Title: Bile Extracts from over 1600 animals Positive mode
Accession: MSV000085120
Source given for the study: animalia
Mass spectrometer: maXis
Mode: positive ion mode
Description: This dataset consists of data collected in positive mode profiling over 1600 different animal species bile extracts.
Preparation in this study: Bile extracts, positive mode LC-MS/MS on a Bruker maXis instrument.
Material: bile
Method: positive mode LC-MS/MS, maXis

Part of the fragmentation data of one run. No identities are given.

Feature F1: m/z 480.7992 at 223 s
405.189 100
133.085 46
406.193 27
177.114 26
359.150 13
437.216 13
375.145 9
129.098 9
479.247 8
285.120 8
110.073 7
213.121 7
136.075 6
159.086 6
403.226 6
144.086 6
124.085 6
390.158 6
407.203 6
120.079 6
209.124 6
184.077 5
389.161 5
438.212 5
435.217 5
172.105 5
290.137 5
131.066 5

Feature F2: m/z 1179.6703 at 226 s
500.282 100
572.324 79
590.333 65
518.293 58
536.304 53
554.314 53
501.285 33
573.329 26
591.338 21
555.317 19
537.306 19
519.296 18
574.328 9
502.282 8
375.265 7
592.339 6
556.316 6
520.297 6
538.306 5
1179.670 4

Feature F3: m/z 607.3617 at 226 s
500.282 100
518.294 46
501.285 34
375.265 30
536.307 20
249.163 18
209.131 16
393.278 15
519.298 14
251.179 14
250.113 13
126.023 10
434.236 10
502.287 10
347.272 9
574.247 9
376.267 8
554.320 7
592.264 7
223.148 7
309.222 6
250.168 6
537.307 6
267.172 6
365.281 5
183.118 5
265.195 5
277.195 5

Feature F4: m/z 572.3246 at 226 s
500.281 100
249.163 58
251.179 55
375.266 48
209.133 45
184.072 36
250.107 36
569.317 35
518.296 34
501.285 28
570.319 27
250.169 26
126.021 26
223.145 23
237.159 20
267.174 20
365.281 19
393.274 19
157.098 18
434.236 18
376.274 18
265.198 17
169.103 17
195.120 16
347.268 16
197.133 16
252.182 16
391.265 16

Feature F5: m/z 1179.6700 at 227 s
500.283 100
572.325 62
518.291 53
536.304 43
554.315 42
590.336 41
501.283 31
573.330 19
555.316 16
519.294 14
537.309 13
591.338 11
502.287 10
520.287 7
538.306 6
556.317 5
574.320 5
592.343 4
375.263 4

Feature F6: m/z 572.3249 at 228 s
184.073 100
500.283 99
569.312 94
570.316 74
251.180 49
250.106 45
249.166 43
209.129 40
375.263 39
126.021 39
183.117 37
250.166 30
501.280 30
518.299 29
393.280 29
569.261 29
267.179 27
500.232 25
269.190 23
195.116 23
277.198 22
157.103 21
391.257 20
309.219 19
223.144 19
347.266 19
376.266 18
237.162 17

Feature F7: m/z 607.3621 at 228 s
500.280 100
518.294 36
375.267 30
501.285 27
251.177 25
249.166 17
519.296 16
393.275 15
536.308 15
209.133 12
347.270 12
434.229 11
250.110 11
502.288 10
376.267 10
267.178 9
223.148 9
250.168 8
126.019 8
197.130 7
237.162 7
592.270 7
143.084 7
269.194 6
277.195 6
537.303 6
252.183 6
537.327 6

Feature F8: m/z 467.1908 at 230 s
405.190 100
467.188 92
421.183 62
375.146 46
389.163 31
359.152 28
406.194 26
422.185 18
391.147 16
376.146 14
437.142 12
344.161 12
361.148 11
390.168 10
110.071 10
423.203 9
451.168 9
360.146 8
406.135 8
438.153 7
371.133 7
407.181 7
451.136 6
375.087 5
392.144 5
291.144 5
347.152 5
116.071 5

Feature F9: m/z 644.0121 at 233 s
642.304 100
644.019 21
495.233 17
213.122 14
641.293 14
626.244 12
237.121 9
147.078 9
570.200 9
628.284 9
641.340 9
500.296 9
592.241 8
495.279 8
608.202 8
172.119 8
110.074 8
205.092 8
171.065 8
229.163 8
184.072 8
460.270 7
613.266 7
629.288 7
564.243 7
554.329 7
625.264 7
624.232 7

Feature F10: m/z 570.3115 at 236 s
391.259 100
409.275 54
552.291 54
399.289 47
534.286 46
516.277 42
363.267 39
250.112 39
552.232 38
417.300 37
373.250 36
267.176 34
381.279 33
126.020 31
427.285 30
283.165 30
249.160 29
251.180 28
392.261 26
534.227 25
400.292 24
265.157 23
211.148 22
498.254 21
269.185 20
293.185 19
335.239 19
248.095 19

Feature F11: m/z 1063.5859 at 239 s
532.293 100
460.251 92
514.283 84
478.262 68
496.273 59
335.236 31
461.253 28
533.298 28
479.264 25
515.286 25
497.273 18
1063.589 11
336.236 8
516.284 8
462.256 8
534.290 7
480.257 5
498.265 5
378.177 5

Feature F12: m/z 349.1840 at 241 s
259.083 100
243.086 61
274.106 39
289.129 32
260.085 25
231.088 16
244.094 14
257.104 13
288.121 10
156.143 10
242.080 10
132.087 7
290.134 7
241.088 7
140.087 7
130.064 7
199.977 7
306.066 7
349.183 7
168.081 6
173.103 6
188.064 6
113.060 6
177.115 6
275.114 6
245.105 6
126.020 6
147.087 6
